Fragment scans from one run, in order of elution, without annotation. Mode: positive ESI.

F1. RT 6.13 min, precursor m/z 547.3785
Peak: 166.0863 / 5, Peak: 177.1094 / 9, Peak: 407.3387 / 16, Peak: 408.3286 / 6, Peak: 451.3463 / 24, Peak: 452.3622 / 8, Peak: 468.3891 / 100, Peak: 469.2475 / 8, Peak: 469.3916 / 11, Peak: 547.3804 / 45

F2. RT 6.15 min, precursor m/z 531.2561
Peak: 133.0855 / 18, Peak: 177.1113 / 8, Peak: 232.1288 / 5, Peak: 257.2440 / 7, Peak: 283.1728 / 28, Peak: 451.3611 / 100, Peak: 452.3622 / 23, Peak: 453.3723 / 5, Peak: 469.3824 / 4, Peak: 531.2544 / 88

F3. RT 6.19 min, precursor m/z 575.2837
Peak: 213.2286 / 2, Peak: 258.2549 / 4, Peak: 301.2711 / 2, Peak: 327.2007 / 3, Peak: 455.3324 / 8, Peak: 456.3318 / 4, Peak: 495.3357 / 2, Peak: 495.3916 / 26, Peak: 496.3924 / 5, Peak: 575.2839 / 100

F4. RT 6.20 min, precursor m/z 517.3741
Peak: 89.0540 / 5, Peak: 166.0899 / 5, Peak: 214.1833 / 5, Peak: 217.1557 / 7, Peak: 350.2269 / 5, Peak: 374.2818 / 5, Peak: 471.3331 / 4, Peak: 497.7866 / 4, Peak: 515.3473 / 9, Peak: 517.3719 / 100

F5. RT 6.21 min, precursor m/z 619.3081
Peak: 133.0847 / 1, Peak: 177.1082 / 1, Peak: 195.0636 / 1, Peak: 239.0899 / 2, Peak: 499.3610 / 8, Peak: 500.3657 / 2, Peak: 539.3511 / 1, Peak: 539.4149 / 6, Peak: 540.4180 / 2, Peak: 619.3085 / 100

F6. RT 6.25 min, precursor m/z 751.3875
Peak: 89.0577 / 1, Peak: 309.1253 / 2, Peak: 631.4444 / 11, Peak: 632.4387 / 4, Peak: 649.4524 / 2, Peak: 650.4552 / 3, Peak: 651.4468 / 2, Peak: 671.4927 / 2, Peak: 672.5068 / 2, Peak: 751.3862 / 100

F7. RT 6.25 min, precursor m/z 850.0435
Peak: 193.9442 / 7, Peak: 256.9625 / 7, Peak: 297.9358 / 9, Peak: 319.9322 / 9, Peak: 451.9532 / 7, Peak: 543.9590 / 8, Peak: 675.9760 / 11, Peak: 808.0027 / 100, Peak: 808.9996 / 19, Peak: 850.0412 / 17

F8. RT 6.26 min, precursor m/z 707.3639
Peak: 133.0898 / 1, Peak: 239.0884 / 1, Peak: 587.4128 / 13, Peak: 588.4149 / 3, Peak: 589.4208 / 1, Peak: 603.4202 / 1, Peak: 606.4227 / 2, Peak: 627.4669 / 3, Peak: 628.4672 / 1, Peak: 707.3608 / 100

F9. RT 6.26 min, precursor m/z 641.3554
Peak: 111.0809 / 5, Peak: 167.1024 / 3, Peak: 349.1805 / 3, Peak: 380.1920 / 3, Peak: 557.4572 / 4, Peak: 561.3945 / 100, Peak: 562.3967 / 36, Peak: 563.4040 / 10, Peak: 583.4478 / 4, Peak: 639.3693 / 4

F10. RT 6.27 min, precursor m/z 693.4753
Peak: 236.1806 / 4, Peak: 293.2035 / 2, Peak: 335.2569 / 3, Peak: 341.1033 / 4, Peak: 349.1703 / 3, Peak: 378.2765 / 3, Peak: 392.2303 / 3, Peak: 605.3918 / 3, Peak: 691.4719 / 3, Peak: 693.4733 / 100

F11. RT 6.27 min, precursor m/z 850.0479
Peak: 228.9126 / 7, Peak: 365.2271 / 6, Peak: 379.2031 / 6, Peak: 451.9409 / 6, Peak: 523.9542 / 8, Peak: 675.9943 / 18, Peak: 808.0055 / 100, Peak: 809.0173 / 25, Peak: 810.0307 / 6, Peak: 850.0518 / 26

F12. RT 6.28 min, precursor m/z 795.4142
Peak: 89.0577 / 2, Peak: 407.1380 / 1, Peak: 675.4639 / 12, Peak: 676.4740 / 1, Peak: 693.4819 / 2, Peak: 694.4778 / 2, Peak: 695.4869 / 4, Peak: 715.5482 / 3, Peak: 793.5282 / 1, Peak: 795.4152 / 100

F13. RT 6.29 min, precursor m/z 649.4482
Peak: 198.1455 / 4, Peak: 303.1825 / 3, Peak: 310.1684 / 3, Peak: 327.1989 / 4, Peak: 333.0756 / 3, Peak: 336.1333 / 5, Peak: 337.1149 / 5, Peak: 339.2974 / 3, Peak: 591.4321 / 5, Peak: 649.4491 / 100

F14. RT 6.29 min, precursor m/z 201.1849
Peak: 101.0601 / 18, Peak: 181.1611 / 13, Peak: 201.1818 / 100

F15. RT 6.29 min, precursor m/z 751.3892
Peak: 176.9769 / 3, Peak: 228.2124 / 3, Peak: 631.4429 / 8, Peak: 632.4360 / 5, Peak: 650.4680 / 4, Peak: 651.4558 / 4, Peak: 663.3630 / 3, Peak: 671.4910 / 8, Peak: 673.5078 / 4, Peak: 751.3917 / 100

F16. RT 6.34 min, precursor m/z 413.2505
Peak: 151.0936 / 6, Peak: 203.1341 / 5, Peak: 248.2512 / 3, Peak: 330.1962 / 4, Peak: 333.3011 / 12, Peak: 353.1758 / 6, Peak: 353.3050 / 4, Peak: 397.2997 / 4, Peak: 411.1001 / 4, Peak: 413.2513 / 100

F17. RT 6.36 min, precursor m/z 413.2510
Peak: 91.0523 / 14, Peak: 127.1447 / 12, Peak: 133.0872 / 21, Peak: 151.0981 / 42, Peak: 251.2294 / 15, Peak: 333.2988 / 100, Peak: 353.1720 / 17, Peak: 353.2682 / 11, Peak: 411.0912 / 27, Peak: 413.2477 / 86

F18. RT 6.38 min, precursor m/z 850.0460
Peak: 299.9246 / 7, Peak: 359.9458 / 8, Peak: 457.2177 / 9, Peak: 543.9578 / 8, Peak: 563.9681 / 13, Peak: 655.9737 / 9, Peak: 675.9666 / 22, Peak: 808.0019 / 100, Peak: 809.0020 / 30, Peak: 850.0495 / 36

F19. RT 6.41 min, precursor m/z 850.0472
Peak: 248.9191 / 4, Peak: 339.9427 / 5, Peak: 429.9511 / 4, Peak: 543.9620 / 7, Peak: 583.9697 / 6, Peak: 675.9850 / 13, Peak: 808.0013 / 100, Peak: 808.9978 / 21, Peak: 809.9922 / 6, Peak: 850.0525 / 44

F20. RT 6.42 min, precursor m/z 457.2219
Peak: 165.0977 / 7, Peak: 195.1226 / 20, Peak: 271.1866 / 6, Peak: 297.2132 / 10, Peak: 312.1485 / 6, Peak: 315.2174 / 7, Peak: 377.2848 / 10, Peak: 377.3243 / 100, Peak: 378.3217 / 16, Peak: 390.8533 / 7

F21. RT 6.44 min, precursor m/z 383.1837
Peak: 98.9871 / 4, Peak: 142.9350 / 4, Peak: 189.1252 / 6, Peak: 199.0401 / 4, Peak: 273.2090 / 4, Peak: 326.2366 / 5, Peak: 342.2176 / 2, Peak: 345.9963 / 4, Peak: 383.1811 / 100

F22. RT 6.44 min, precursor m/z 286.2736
Peak: 95.0863 / 16, Peak: 193.1839 / 21, Peak: 217.1969 / 17, Peak: 222.1918 / 16, Peak: 244.2463 / 5, Peak: 249.2219 / 18, Peak: 251.2433 / 18, Peak: 267.0613 / 5, Peak: 269.2542 / 22, Peak: 286.2706 / 100

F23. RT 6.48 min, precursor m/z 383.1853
Peak: 97.0998 / 8, Peak: 107.0689 / 6, Peak: 198.2315 / 6, Peak: 205.1151 / 6, Peak: 233.1154 / 6, Peak: 335.2593 / 6, Peak: 340.2257 / 6, Peak: 345.2432 / 5, Peak: 365.2591 / 5, Peak: 383.1843 / 100

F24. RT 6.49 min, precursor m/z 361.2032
Peak: 98.1070 / 30, Peak: 137.0610 / 18, Peak: 161.1350 / 23, Peak: 207.1161 / 30, Peak: 281.2450 / 100, Peak: 282.2012 / 24, Peak: 282.2468 / 20, Peak: 300.2538 / 33, Peak: 315.2075 / 18, Peak: 361.2018 / 25

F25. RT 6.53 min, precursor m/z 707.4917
Peak: 97.0662 / 2, Peak: 195.1007 / 2, Peak: 237.1113 / 2, Peak: 325.2357 / 1, Peak: 363.2510 / 1, Peak: 546.2689 / 2, Peak: 572.3165 / 2, Peak: 580.0020 / 1, Peak: 694.3483 / 1, Peak: 707.4894 / 100

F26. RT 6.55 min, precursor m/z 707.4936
Peak: 177.1094 / 1, Peak: 311.1733 / 1, Peak: 316.1966 / 1, Peak: 364.2424 / 1, Peak: 381.2924 / 1, Peak: 419.3136 / 1, Peak: 512.8173 / 1, Peak: 589.2976 / 2, Peak: 705.4331 / 2, Peak: 707.4930 / 100

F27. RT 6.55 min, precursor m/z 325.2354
Peak: 93.0673 / 14, Peak: 179.1055 / 9, Peak: 179.1490 / 11, Peak: 222.1588 / 9, Peak: 275.2036 / 9, Peak: 293.2018 / 11, Peak: 294.2175 / 10, Peak: 323.2564 / 10, Peak: 323.3083 / 9, Peak: 325.2335 / 100

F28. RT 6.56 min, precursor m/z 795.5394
Peak: 97.1023 / 2, Peak: 114.1317 / 2, Peak: 133.0856 / 1, Peak: 405.2638 / 1, Peak: 435.1942 / 1, Peak: 495.3471 / 1, Peak: 624.4265 / 2, Peak: 752.5413 / 1, Peak: 792.5875 / 2, Peak: 795.5404 / 100

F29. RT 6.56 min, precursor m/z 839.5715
Peak: 293.1599 / 5, Peak: 310.1973 / 4, Peak: 537.2941 / 4, Peak: 545.2703 / 17, Peak: 546.2698 / 5, Peak: 553.0374 / 4, Peak: 589.3278 / 3, Peak: 781.5322 / 5, Peak: 833.2614 / 3, Peak: 839.5689 / 100

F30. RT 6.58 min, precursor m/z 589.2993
Peak: 192.1355 / 4, Peak: 265.2358 / 3, Peak: 363.1789 / 2, Peak: 465.3233 / 4, Peak: 469.3629 / 5, Peak: 471.3578 / 4, Peak: 509.4083 / 8, Peak: 510.4107 / 4, Peak: 587.3466 / 2, Peak: 589.2971 / 100

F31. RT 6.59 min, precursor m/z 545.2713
Peak: 133.0842 / 46, Peak: 195.1253 / 34, Peak: 283.1745 / 28, Peak: 288.1951 / 20, Peak: 395.2186 / 20, Peak: 427.1974 / 23, Peak: 465.3763 / 73, Peak: 466.3829 / 54, Peak: 524.3855 / 22, Peak: 545.2758 / 100

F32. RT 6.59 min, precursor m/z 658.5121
Peak: 114.1334 / 9, Peak: 127.1465 / 14, Peak: 133.0789 / 15, Peak: 265.1445 / 8, Peak: 327.2159 / 11, Peak: 385.2121 / 8, Peak: 575.4045 / 26, Peak: 576.4178 / 16, Peak: 642.4660 / 10, Peak: 658.5151 / 100

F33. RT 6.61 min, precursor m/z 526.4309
Peak: 90.0671 / 8, Peak: 133.0863 / 27, Peak: 177.1171 / 15, Peak: 205.1454 / 12, Peak: 265.1711 / 11, Peak: 284.1758 / 11, Peak: 468.2993 / 13, Peak: 509.4032 / 49, Peak: 510.4042 / 13, Peak: 526.4324 / 100

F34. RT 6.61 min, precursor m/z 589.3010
Peak: 277.2300 / 9, Peak: 285.1043 / 9, Peak: 328.2037 / 10, Peak: 329.1920 / 8, Peak: 469.3525 / 12, Peak: 509.4103 / 14, Peak: 510.3965 / 22, Peak: 586.4158 / 7, Peak: 587.4247 / 7, Peak: 589.2977 / 100

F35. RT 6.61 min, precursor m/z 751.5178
Peak: 165.1336 / 2, Peak: 325.2796 / 4, Peak: 366.2979 / 6, Peak: 369.2375 / 2, Peak: 407.2587 / 4, Peak: 424.1759 / 2, Peak: 427.2089 / 3, Peak: 437.1756 / 2, Peak: 748.5905 / 2, Peak: 751.5186 / 100

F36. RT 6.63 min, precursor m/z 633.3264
Peak: 287.1457 / 4, Peak: 429.2038 / 4, Peak: 512.1746 / 4, Peak: 513.3713 / 16, Peak: 514.3745 / 4, Peak: 553.3691 / 5, Peak: 553.4356 / 17, Peak: 555.4246 / 3, Peak: 631.4034 / 4, Peak: 633.3267 / 100

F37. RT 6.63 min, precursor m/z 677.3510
Peak: 208.1181 / 2, Peak: 210.1233 / 1, Peak: 239.0848 / 4, Peak: 344.3291 / 2, Peak: 439.2047 / 2, Peak: 513.3651 / 2, Peak: 557.4034 / 13, Peak: 558.4019 / 3, Peak: 597.4475 / 3, Peak: 677.3522 / 100

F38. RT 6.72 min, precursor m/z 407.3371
Peak: 85.1023 / 19, Peak: 133.0883 / 22, Peak: 151.0901 / 15, Peak: 177.1100 / 16, Peak: 237.2265 / 27, Peak: 239.1536 / 55, Peak: 239.2310 / 18, Peak: 240.1510 / 34, Peak: 325.2697 / 98, Peak: 407.3318 / 100

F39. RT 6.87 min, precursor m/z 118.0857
Peak: 101.1709 / 30, Peak: 118.0858 / 100

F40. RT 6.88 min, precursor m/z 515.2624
Peak: 99.0789 / 1, Peak: 133.0863 / 3, Peak: 239.1485 / 6, Peak: 395.3134 / 2, Peak: 396.3257 / 2, Peak: 435.3038 / 2, Peak: 435.3668 / 19, Peak: 436.3727 / 9, Peak: 513.3638 / 2, Peak: 515.2622 / 100

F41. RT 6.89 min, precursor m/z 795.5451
Peak: 175.1120 / 1, Peak: 243.1718 / 1, Peak: 312.3051 / 1, Peak: 325.1060 / 2, Peak: 398.2556 / 1, Peak: 515.2626 / 4, Peak: 516.2509 / 1, Peak: 792.6121 / 1, Peak: 793.4926 / 4, Peak: 795.5453 / 100

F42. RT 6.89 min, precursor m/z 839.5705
Peak: 515.2578 / 22, Peak: 516.2617 / 6, Peak: 517.2694 / 5, Peak: 526.2909 / 2, Peak: 559.2997 / 3, Peak: 560.3196 / 3, Peak: 630.4288 / 2, Peak: 807.9767 / 3, Peak: 835.6106 / 3, Peak: 839.5696 / 100

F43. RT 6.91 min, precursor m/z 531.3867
Peak: 133.0859 / 9, Peak: 233.1141 / 4, Peak: 239.1514 / 10, Peak: 313.1969 / 4, Peak: 391.3457 / 4, Peak: 435.3643 / 34, Peak: 452.3940 / 11, Peak: 453.3952 / 6, Peak: 529.3436 / 6, Peak: 531.3861 / 100

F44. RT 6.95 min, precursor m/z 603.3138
Peak: 133.0884 / 1, Peak: 195.0569 / 1, Peak: 240.0866 / 1, Peak: 483.3682 / 5, Peak: 484.3700 / 2, Peak: 499.3640 / 2, Peak: 523.3571 / 1, Peak: 523.4236 / 1, Peak: 524.3572 / 1, Peak: 603.3155 / 100

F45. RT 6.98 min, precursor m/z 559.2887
Peak: 133.0845 / 2, Peak: 177.1169 / 2, Peak: 283.1724 / 4, Peak: 347.2527 / 1, Peak: 391.2808 / 1, Peak: 439.3457 / 3, Peak: 479.3936 / 16, Peak: 480.4002 / 4, Peak: 497.4120 / 1, Peak: 559.2874 / 100

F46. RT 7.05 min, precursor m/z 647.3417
Peak: 133.0887 / 2, Peak: 239.0902 / 1, Peak: 265.1023 / 1, Peak: 527.3923 / 8, Peak: 528.3956 / 2, Peak: 567.3823 / 1, Peak: 567.4485 / 7, Peak: 568.4453 / 2, Peak: 569.4517 / 1, Peak: 647.3413 / 100

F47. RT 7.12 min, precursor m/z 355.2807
Peak: 111.0613 / 5, Peak: 113.0755 / 4, Peak: 239.2030 / 4, Peak: 245.2242 / 6, Peak: 309.1957 / 4, Peak: 331.3043 / 8, Peak: 335.2326 / 5, Peak: 338.3348 / 6, Peak: 353.2668 / 14, Peak: 355.2789 / 100

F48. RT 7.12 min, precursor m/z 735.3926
Peak: 111.1135 / 1, Peak: 283.1143 / 3, Peak: 423.3136 / 1, Peak: 539.1611 / 2, Peak: 577.2190 / 1, Peak: 615.4500 / 10, Peak: 616.4465 / 3, Peak: 635.4455 / 2, Peak: 655.4981 / 4, Peak: 735.3939 / 100

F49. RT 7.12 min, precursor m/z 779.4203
Peak: 449.9553 / 2, Peak: 451.0179 / 2, Peak: 659.4688 / 5, Peak: 660.4724 / 2, Peak: 678.4805 / 4, Peak: 693.9995 / 4, Peak: 699.5197 / 5, Peak: 700.5417 / 3, Peak: 736.0454 / 2, Peak: 779.4204 / 100

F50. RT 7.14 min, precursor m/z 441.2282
Peak: 97.0616 / 4, Peak: 151.0894 / 7, Peak: 273.2243 / 4, Peak: 361.2539 / 4, Peak: 362.2747 / 4, Peak: 367.3239 / 5, Peak: 380.1347 / 4, Peak: 425.1937 / 4, Peak: 439.2248 / 5, Peak: 441.2248 / 100

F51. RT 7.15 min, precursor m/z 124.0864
Peak: 113.9618 / 9, Peak: 124.0867 / 100

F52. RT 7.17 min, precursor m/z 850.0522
Peak: 89.0577 / 13, Peak: 247.9260 / 9, Peak: 319.9354 / 14, Peak: 552.0103 / 11, Peak: 563.9844 / 14, Peak: 675.9910 / 14, Peak: 808.0086 / 100, Peak: 809.0031 / 19, Peak: 810.0254 / 13, Peak: 850.0492 / 56

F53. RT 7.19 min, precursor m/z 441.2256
Peak: 85.0266 / 5, Peak: 134.0880 / 6, Peak: 142.9355 / 6, Peak: 151.0952 / 13, Peak: 177.1170 / 9, Peak: 329.1960 / 7, Peak: 340.3174 / 6, Peak: 361.3282 / 9, Peak: 386.1856 / 6, Peak: 441.2251 / 100

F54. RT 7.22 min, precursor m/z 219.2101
Peak: 121.1007 / 10, Peak: 135.1167 / 14, Peak: 163.1337 / 15, Peak: 177.1632 / 13, Peak: 201.1293 / 16, Peak: 219.2125 / 100

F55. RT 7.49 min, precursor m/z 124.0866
Peak: 105.9517 / 2, Peak: 124.0872 / 100

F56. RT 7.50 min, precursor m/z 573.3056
Peak: 177.1076 / 7, Peak: 283.1760 / 9, Peak: 300.3034 / 5, Peak: 389.3148 / 4, Peak: 454.3562 / 5, Peak: 469.3313 / 5, Peak: 493.4067 / 41, Peak: 494.4099 / 11, Peak: 571.4428 / 4, Peak: 573.3054 / 100

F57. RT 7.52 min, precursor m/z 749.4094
Peak: 184.0785 / 1, Peak: 243.1158 / 1, Peak: 425.3260 / 1, Peak: 629.4570 / 9, Peak: 630.4604 / 4, Peak: 647.4974 / 1, Peak: 669.5063 / 2, Peak: 669.5305 / 1, Peak: 670.5351 / 1, Peak: 749.4106 / 100

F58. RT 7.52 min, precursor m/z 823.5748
Peak: 181.0800 / 1, Peak: 273.1587 / 1, Peak: 313.2145 / 1, Peak: 427.2434 / 1, Peak: 513.2586 / 1, Peak: 819.6130 / 2, Peak: 820.6074 / 2, Peak: 821.4202 / 1, Peak: 822.0347 / 2, Peak: 823.5705 / 100

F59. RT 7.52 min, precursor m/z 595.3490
Peak: 177.1124 / 4, Peak: 181.0866 / 4, Peak: 265.2352 / 4, Peak: 283.2632 / 8, Peak: 424.2000 / 4, Peak: 425.3528 / 4, Peak: 496.4155 / 4, Peak: 515.3932 / 100, Peak: 516.3929 / 28, Peak: 517.4035 / 11

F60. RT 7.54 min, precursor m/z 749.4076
Peak: 177.1105 / 2, Peak: 221.1357 / 1, Peak: 629.4621 / 10, Peak: 630.4582 / 5, Peak: 631.4743 / 1, Peak: 649.4858 / 1, Peak: 659.4719 / 1, Peak: 669.5159 / 1, Peak: 670.5038 / 1, Peak: 749.4072 / 100

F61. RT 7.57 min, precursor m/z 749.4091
Peak: 177.1168 / 1, Peak: 441.1598 / 1, Peak: 629.4568 / 9, Peak: 630.4641 / 5, Peak: 649.4959 / 2, Peak: 669.4547 / 1, Peak: 669.5258 / 2, Peak: 670.5364 / 1, Peak: 691.4901 / 2, Peak: 749.4118 / 100

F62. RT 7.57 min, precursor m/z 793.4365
Peak: 173.1567 / 2, Peak: 179.1265 / 2, Peak: 389.3346 / 2, Peak: 434.3134 / 2, Peak: 491.3024 / 2, Peak: 673.4970 / 4, Peak: 674.4832 / 2, Peak: 713.5281 / 3, Peak: 735.5248 / 2, Peak: 793.4352 / 100

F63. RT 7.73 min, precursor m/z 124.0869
Peak: 123.0917 / 5, Peak: 123.9642 / 27, Peak: 124.0442 / 1, Peak: 124.0870 / 100

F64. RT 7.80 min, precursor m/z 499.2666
Peak: 222.0876 / 5, Peak: 233.1563 / 4, Peak: 234.1703 / 4, Peak: 265.1740 / 5, Peak: 346.2499 / 5, Peak: 419.3784 / 6, Peak: 437.2379 / 5, Peak: 457.3415 / 5, Peak: 497.3491 / 10, Peak: 499.2719 / 100

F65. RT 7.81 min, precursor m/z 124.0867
Peak: 107.0568 / 4, Peak: 124.0874 / 100

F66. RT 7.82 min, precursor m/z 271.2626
Peak: 97.1009 / 7, Peak: 101.0555 / 12, Peak: 109.1047 / 12, Peak: 111.1137 / 12, Peak: 125.0615 / 11, Peak: 210.1828 / 7, Peak: 237.2236 / 8, Peak: 254.1309 / 7, Peak: 255.2409 / 6, Peak: 271.2658 / 100

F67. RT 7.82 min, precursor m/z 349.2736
Peak: 185.0962 / 63, Peak: 203.1017 / 69, Peak: 221.1886 / 43, Peak: 263.2057 / 38, Peak: 297.1762 / 27, Peak: 301.2278 / 100, Peak: 347.1305 / 37, Peak: 347.1893 / 33

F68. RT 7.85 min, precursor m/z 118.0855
Peak: 98.9473 / 9, Peak: 118.0848 / 100

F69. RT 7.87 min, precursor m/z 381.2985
Peak: 149.1315 / 71, Peak: 250.0824 / 91, Peak: 251.1304 / 66, Peak: 321.1354 / 100, Peak: 321.1604 / 93, Peak: 338.3398 / 88, Peak: 363.1663 / 88, Peak: 363.3139 / 98, Peak: 379.1832 / 97, Peak: 379.2497 / 79

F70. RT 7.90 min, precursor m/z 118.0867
Peak: 108.9558 / 7, Peak: 118.0871 / 100

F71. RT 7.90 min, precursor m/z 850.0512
Peak: 258.9562 / 9, Peak: 471.2225 / 9, Peak: 543.9679 / 10, Peak: 583.9564 / 17, Peak: 675.9730 / 14, Peak: 676.9719 / 10, Peak: 693.9917 / 10, Peak: 807.9976 / 100, Peak: 808.9946 / 22, Peak: 850.0544 / 22

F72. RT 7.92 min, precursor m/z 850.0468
Peak: 85.0653 / 7, Peak: 227.9261 / 11, Peak: 247.9427 / 7, Peak: 328.9666 / 7, Peak: 463.3173 / 12, Peak: 583.9653 / 8, Peak: 807.9991 / 100, Peak: 809.0101 / 19, Peak: 847.5760 / 11, Peak: 850.0501 / 46

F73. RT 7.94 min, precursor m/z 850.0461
Peak: 299.9295 / 13, Peak: 300.9211 / 9, Peak: 319.9279 / 21, Peak: 543.9507 / 9, Peak: 563.9747 / 20, Peak: 675.9770 / 32, Peak: 808.0054 / 100, Peak: 808.9964 / 12, Peak: 809.9895 / 9, Peak: 850.0585 / 47

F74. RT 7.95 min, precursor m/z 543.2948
Peak: 134.0873 / 6, Peak: 177.1111 / 7, Peak: 196.1324 / 6, Peak: 215.1792 / 8, Peak: 253.2555 / 14, Peak: 426.3164 / 9, Peak: 463.4054 / 17, Peak: 464.4050 / 14, Peak: 466.1695 / 6, Peak: 543.2914 / 100

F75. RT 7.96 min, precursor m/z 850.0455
Peak: 177.1101 / 8, Peak: 211.9386 / 9, Peak: 234.9669 / 7, Peak: 563.9690 / 15, Peak: 583.9830 / 7, Peak: 675.9924 / 7, Peak: 808.0040 / 100, Peak: 809.0002 / 17, Peak: 847.5894 / 8, Peak: 850.0488 / 31

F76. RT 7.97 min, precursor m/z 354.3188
Peak: 77.0050 / 31, Peak: 95.0869 / 16, Peak: 99.0571 / 16, Peak: 147.0907 / 22, Peak: 149.0966 / 21, Peak: 230.1374 / 31, Peak: 231.1334 / 22, Peak: 331.3065 / 86, Peak: 352.2500 / 17, Peak: 354.3182 / 100

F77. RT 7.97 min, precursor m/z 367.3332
Peak: 95.0878 / 69, Peak: 147.1131 / 57, Peak: 157.1045 / 67, Peak: 175.1507 / 99, Peak: 185.9522 / 69, Peak: 200.1559 / 68, Peak: 365.1545 / 57, Peak: 365.1921 / 100, Peak: 365.2232 / 85, Peak: 365.3077 / 74

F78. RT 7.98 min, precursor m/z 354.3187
Peak: 117.0788 / 22, Peak: 230.1438 / 13, Peak: 270.0620 / 15, Peak: 295.2829 / 19, Peak: 307.2625 / 34, Peak: 310.2046 / 19, Peak: 310.3105 / 14, Peak: 313.2892 / 37, Peak: 331.3018 / 100, Peak: 354.3181 / 75

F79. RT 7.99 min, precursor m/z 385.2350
Peak: 117.0899 / 13, Peak: 137.0562 / 14, Peak: 159.1159 / 21, Peak: 177.1302 / 15, Peak: 177.1623 / 14, Peak: 191.1536 / 20, Peak: 320.1844 / 12, Peak: 338.3503 / 14, Peak: 368.3901 / 37, Peak: 385.2389 / 100

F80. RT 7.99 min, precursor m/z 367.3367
Peak: 137.1317 / 15, Peak: 145.1081 / 20, Peak: 182.0767 / 14, Peak: 233.2288 / 13, Peak: 236.0681 / 13, Peak: 241.1993 / 15, Peak: 365.1336 / 14, Peak: 365.1860 / 14, Peak: 365.2966 / 21, Peak: 367.3413 / 100

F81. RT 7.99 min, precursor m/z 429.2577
Peak: 82.9454 / 20, Peak: 156.0590 / 18, Peak: 225.1651 / 17, Peak: 313.2777 / 34, Peak: 324.3322 / 26, Peak: 367.3282 / 16, Peak: 412.3615 / 20, Peak: 413.3480 / 18, Peak: 427.3063 / 23, Peak: 429.2597 / 100

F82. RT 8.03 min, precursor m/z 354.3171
Peak: 109.1037 / 22, Peak: 119.0884 / 21, Peak: 131.0853 / 20, Peak: 179.1001 / 31, Peak: 215.0816 / 19, Peak: 293.2017 / 22, Peak: 307.2727 / 24, Peak: 331.3048 / 100, Peak: 337.1700 / 22, Peak: 354.3170 / 96

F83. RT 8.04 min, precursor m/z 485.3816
Peak: 173.1537 / 37, Peak: 175.1415 / 13, Peak: 231.2045 / 27, Peak: 232.2048 / 13, Peak: 233.1798 / 18, Peak: 291.2223 / 12, Peak: 317.1395 / 14, Peak: 471.3545 / 13, Peak: 483.3813 / 14, Peak: 485.3859 / 100

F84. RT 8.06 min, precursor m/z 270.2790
Peak: 125.0968 / 22, Peak: 149.1375 / 13, Peak: 150.1453 / 17, Peak: 153.1267 / 23, Peak: 205.1946 / 17, Peak: 212.0973 / 15, Peak: 224.2157 / 17, Peak: 225.2080 / 15, Peak: 229.2171 / 26, Peak: 270.2749 / 100

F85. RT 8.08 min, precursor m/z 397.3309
Peak: 113.0291 / 24, Peak: 125.0919 / 19, Peak: 225.1127 / 20, Peak: 237.2232 / 49, Peak: 242.1112 / 28, Peak: 267.1187 / 25, Peak: 296.2935 / 26, Peak: 379.3240 / 70, Peak: 380.3009 / 16, Peak: 397.3267 / 100

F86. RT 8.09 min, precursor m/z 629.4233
Peak: 117.0874 / 7, Peak: 189.1632 / 7, Peak: 191.1435 / 7, Peak: 229.1260 / 11, Peak: 286.3072 / 7, Peak: 511.3935 / 9, Peak: 551.4605 / 24, Peak: 572.4273 / 7, Peak: 572.4672 / 7, Peak: 629.4235 / 100

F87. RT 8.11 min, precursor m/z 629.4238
Peak: 281.1960 / 7, Peak: 300.1560 / 9, Peak: 350.2785 / 7, Peak: 356.1016 / 9, Peak: 363.1552 / 7, Peak: 421.3398 / 8, Peak: 422.3639 / 8, Peak: 551.4483 / 20, Peak: 626.4523 / 8, Peak: 629.4225 / 100

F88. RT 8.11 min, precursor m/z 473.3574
Peak: 99.0799 / 10, Peak: 115.0800 / 11, Peak: 115.1134 / 58, Peak: 117.0907 / 100, Peak: 173.1528 / 51, Peak: 175.1322 / 45, Peak: 176.1380 / 11, Peak: 233.1782 / 29, Peak: 291.2086 / 30, Peak: 471.3339 / 11

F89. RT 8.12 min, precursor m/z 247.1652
Peak: 107.9693 / 11, Peak: 124.0857 / 100, Peak: 165.1152 / 11, Peak: 173.1302 / 12, Peak: 206.1411 / 7, Peak: 247.1686 / 68

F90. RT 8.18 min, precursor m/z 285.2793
Peak: 89.0580 / 6, Peak: 95.0850 / 13, Peak: 97.1014 / 13, Peak: 103.0739 / 8, Peak: 187.1724 / 12, Peak: 195.1839 / 9, Peak: 244.1301 / 4, Peak: 261.8940 / 7, Peak: 268.2689 / 5, Peak: 285.2752 / 100

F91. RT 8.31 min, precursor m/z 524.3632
Peak: 82.0333 / 7, Peak: 115.1146 / 15, Peak: 173.1568 / 17, Peak: 174.1596 / 7, Peak: 243.1785 / 5, Peak: 273.1687 / 5, Peak: 289.2384 / 5, Peak: 313.1969 / 5, Peak: 333.1982 / 7, Peak: 524.3604 / 100

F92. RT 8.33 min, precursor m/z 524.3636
Peak: 99.0802 / 8, Peak: 133.0854 / 7, Peak: 173.1590 / 19, Peak: 174.1578 / 22, Peak: 193.1458 / 8, Peak: 243.1709 / 13, Peak: 268.2343 / 9, Peak: 277.2618 / 9, Peak: 447.2879 / 9, Peak: 524.3612 / 100

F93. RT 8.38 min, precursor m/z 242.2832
Peak: 107.1697 / 4, Peak: 242.2825 / 100

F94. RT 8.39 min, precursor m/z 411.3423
Peak: 109.1014 / 20, Peak: 156.0886 / 12, Peak: 226.9577 / 9, Peak: 251.1205 / 5, Peak: 301.1434 / 10, Peak: 409.2924 / 8, Peak: 409.3435 / 7, Peak: 411.3396 / 100

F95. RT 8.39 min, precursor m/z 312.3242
Peak: 176.0596 / 57, Peak: 183.0670 / 100, Peak: 228.2291 / 78, Peak: 270.2797 / 68

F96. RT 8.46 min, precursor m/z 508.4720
Peak: 99.0454 / 29, Peak: 191.1752 / 29, Peak: 236.2317 / 31, Peak: 252.2353 / 35, Peak: 270.2354 / 79, Peak: 280.2673 / 100, Peak: 281.2642 / 48, Peak: 284.2617 / 31, Peak: 298.2720 / 34, Peak: 490.4688 / 46

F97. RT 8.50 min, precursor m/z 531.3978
Peak: 115.1111 / 80, Peak: 117.0903 / 100, Peak: 118.0935 / 13, Peak: 173.1212 / 7, Peak: 173.1532 / 64, Peak: 175.1327 / 92, Peak: 176.1367 / 19, Peak: 233.1744 / 48, Peak: 291.2147 / 26, Peak: 349.2617 / 8

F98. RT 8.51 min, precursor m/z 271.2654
Peak: 97.1071 / 32, Peak: 104.0707 / 54, Peak: 123.1164 / 33, Peak: 230.2236 / 24, Peak: 243.2336 / 43, Peak: 244.2325 / 40, Peak: 252.1564 / 27, Peak: 254.1343 / 27, Peak: 261.2379 / 37, Peak: 271.2652 / 100

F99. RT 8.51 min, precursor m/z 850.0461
Peak: 236.9561 / 12, Peak: 258.9650 / 7, Peak: 308.9025 / 7, Peak: 318.9274 / 10, Peak: 471.9689 / 9, Peak: 543.9417 / 11, Peak: 675.9905 / 18, Peak: 807.9977 / 100, Peak: 808.9894 / 21, Peak: 850.0516 / 46

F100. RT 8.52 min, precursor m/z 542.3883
Peak: 115.1121 / 68, Peak: 117.0906 / 57, Peak: 173.1535 / 100, Peak: 174.1579 / 11, Peak: 175.1341 / 17, Peak: 231.1960 / 32, Peak: 233.1728 / 35, Peak: 311.2151 / 9, Peak: 369.2612 / 12, Peak: 371.2434 / 10

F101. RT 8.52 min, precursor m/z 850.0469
Peak: 90.0806 / 8, Peak: 291.2147 / 9, Peak: 299.9265 / 10, Peak: 319.9330 / 8, Peak: 451.9444 / 8, Peak: 543.9661 / 8, Peak: 635.9570 / 10, Peak: 808.0023 / 100, Peak: 809.0023 / 24, Peak: 850.0568 / 45

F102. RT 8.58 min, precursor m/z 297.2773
Peak: 97.0980 / 14, Peak: 123.0431 / 17, Peak: 135.1187 / 14, Peak: 177.1726 / 19, Peak: 193.1600 / 17, Peak: 233.2298 / 24, Peak: 242.2152 / 21, Peak: 251.2362 / 73, Peak: 257.2460 / 13, Peak: 297.2736 / 100

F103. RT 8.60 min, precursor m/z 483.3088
Peak: 95.0871 / 13, Peak: 115.0757 / 7, Peak: 253.9898 / 9, Peak: 361.0104 / 8, Peak: 363.3262 / 8, Peak: 379.0837 / 9, Peak: 407.3679 / 7, Peak: 481.2661 / 9, Peak: 481.3588 / 9, Peak: 483.3024 / 100

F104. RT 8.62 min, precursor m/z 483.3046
Peak: 233.1937 / 8, Peak: 243.1029 / 7, Peak: 253.1426 / 7, Peak: 316.9603 / 9, Peak: 345.1648 / 8, Peak: 369.0135 / 6, Peak: 423.3473 / 7, Peak: 481.2812 / 9, Peak: 481.3842 / 12, Peak: 483.3060 / 100

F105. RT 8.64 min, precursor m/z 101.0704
Peak: 100.0788 / 37, Peak: 101.0347 / 24, Peak: 101.0701 / 100, Peak: 101.1339 / 8

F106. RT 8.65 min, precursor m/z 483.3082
Peak: 87.0374 / 18, Peak: 153.1605 / 14, Peak: 155.0679 / 17, Peak: 173.1482 / 13, Peak: 204.1435 / 20, Peak: 213.1805 / 13, Peak: 280.2151 / 16, Peak: 465.3937 / 13, Peak: 481.5578 / 14, Peak: 483.3037 / 100

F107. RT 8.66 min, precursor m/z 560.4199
Peak: 115.0740 / 16, Peak: 115.1109 / 70, Peak: 117.0899 / 100, Peak: 173.1527 / 80, Peak: 174.1563 / 12, Peak: 175.1316 / 77, Peak: 176.1389 / 8, Peak: 233.1745 / 69, Peak: 291.2159 / 13, Peak: 349.2609 / 12

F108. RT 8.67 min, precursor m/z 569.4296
Peak: 115.1113 / 59, Peak: 117.0916 / 34, Peak: 173.1532 / 100, Peak: 214.1525 / 15, Peak: 231.1956 / 29, Peak: 233.1781 / 23, Peak: 243.1765 / 13, Peak: 289.2369 / 14, Peak: 311.2209 / 11, Peak: 371.2387 / 13

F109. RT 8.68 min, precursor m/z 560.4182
Peak: 101.0951 / 9, Peak: 115.1111 / 64, Peak: 117.0910 / 100, Peak: 173.1536 / 74, Peak: 175.1326 / 68, Peak: 176.1378 / 11, Peak: 231.1954 / 9, Peak: 233.1761 / 44, Peak: 291.2188 / 21, Peak: 349.2608 / 12

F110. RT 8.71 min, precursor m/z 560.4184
Peak: 115.0738 / 15, Peak: 115.1125 / 53, Peak: 117.0909 / 100, Peak: 173.1526 / 44, Peak: 175.1329 / 46, Peak: 231.1937 / 9, Peak: 233.1732 / 55, Peak: 291.2119 / 14, Peak: 349.2565 / 10, Peak: 407.2895 / 12

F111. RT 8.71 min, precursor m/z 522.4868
Peak: 110.0728 / 14, Peak: 238.2494 / 17, Peak: 263.2351 / 15, Peak: 266.2469 / 20, Peak: 267.2540 / 16, Peak: 280.2674 / 31, Peak: 284.2596 / 34, Peak: 298.2734 / 42, Peak: 504.4703 / 33, Peak: 522.4922 / 100

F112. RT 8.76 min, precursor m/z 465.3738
Peak: 150.0391 / 16, Peak: 185.0819 / 7, Peak: 193.0616 / 14, Peak: 226.2154 / 11, Peak: 254.1238 / 7, Peak: 265.2736 / 10, Peak: 299.0562 / 12, Peak: 405.2352 / 8, Peak: 451.3541 / 6, Peak: 465.3692 / 100

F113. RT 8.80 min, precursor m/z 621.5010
Peak: 101.0964 / 5, Peak: 117.0949 / 12, Peak: 159.1324 / 6, Peak: 173.1544 / 17, Peak: 227.9236 / 9, Peak: 244.9279 / 5, Peak: 291.2063 / 5, Peak: 349.2676 / 6, Peak: 619.3592 / 14, Peak: 621.5067 / 100

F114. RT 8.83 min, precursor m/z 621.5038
Peak: 115.1098 / 10, Peak: 117.0884 / 12, Peak: 157.1214 / 6, Peak: 173.1550 / 12, Peak: 174.1593 / 3, Peak: 175.1315 / 15, Peak: 233.1779 / 7, Peak: 349.2553 / 6, Peak: 619.3712 / 7, Peak: 621.5060 / 100

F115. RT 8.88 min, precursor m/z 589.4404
Peak: 115.0755 / 16, Peak: 115.1118 / 58, Peak: 117.0907 / 100, Peak: 173.1534 / 77, Peak: 174.1586 / 11, Peak: 175.1335 / 69, Peak: 231.1942 / 15, Peak: 233.1737 / 41, Peak: 234.1780 / 11, Peak: 291.2156 / 20

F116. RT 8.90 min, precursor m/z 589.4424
Peak: 115.1114 / 76, Peak: 117.0910 / 92, Peak: 173.1526 / 100, Peak: 175.1329 / 87, Peak: 176.1373 / 16, Peak: 231.1929 / 11, Peak: 233.1743 / 50, Peak: 234.1769 / 12, Peak: 291.2144 / 18, Peak: 349.2516 / 11

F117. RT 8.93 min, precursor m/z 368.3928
Peak: 117.0900 / 20, Peak: 177.1625 / 14, Peak: 228.1468 / 14, Peak: 233.2344 / 13, Peak: 277.1936 / 14, Peak: 305.2398 / 16, Peak: 349.2127 / 15, Peak: 349.3494 / 14, Peak: 366.3742 / 45, Peak: 368.3892 / 100

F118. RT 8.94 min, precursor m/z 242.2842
Peak: 133.1114 / 100, Peak: 169.0729 / 55, Peak: 180.9140 / 77

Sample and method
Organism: Homo sapiens
MS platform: maXis
Preparation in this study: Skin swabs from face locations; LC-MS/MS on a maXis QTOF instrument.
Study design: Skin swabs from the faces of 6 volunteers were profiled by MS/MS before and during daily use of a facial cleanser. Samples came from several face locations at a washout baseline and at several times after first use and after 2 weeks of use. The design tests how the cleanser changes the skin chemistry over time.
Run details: material: facial skin swab; treatment: Colgate facial cleanser; time: day 14, 0 hours after use
Data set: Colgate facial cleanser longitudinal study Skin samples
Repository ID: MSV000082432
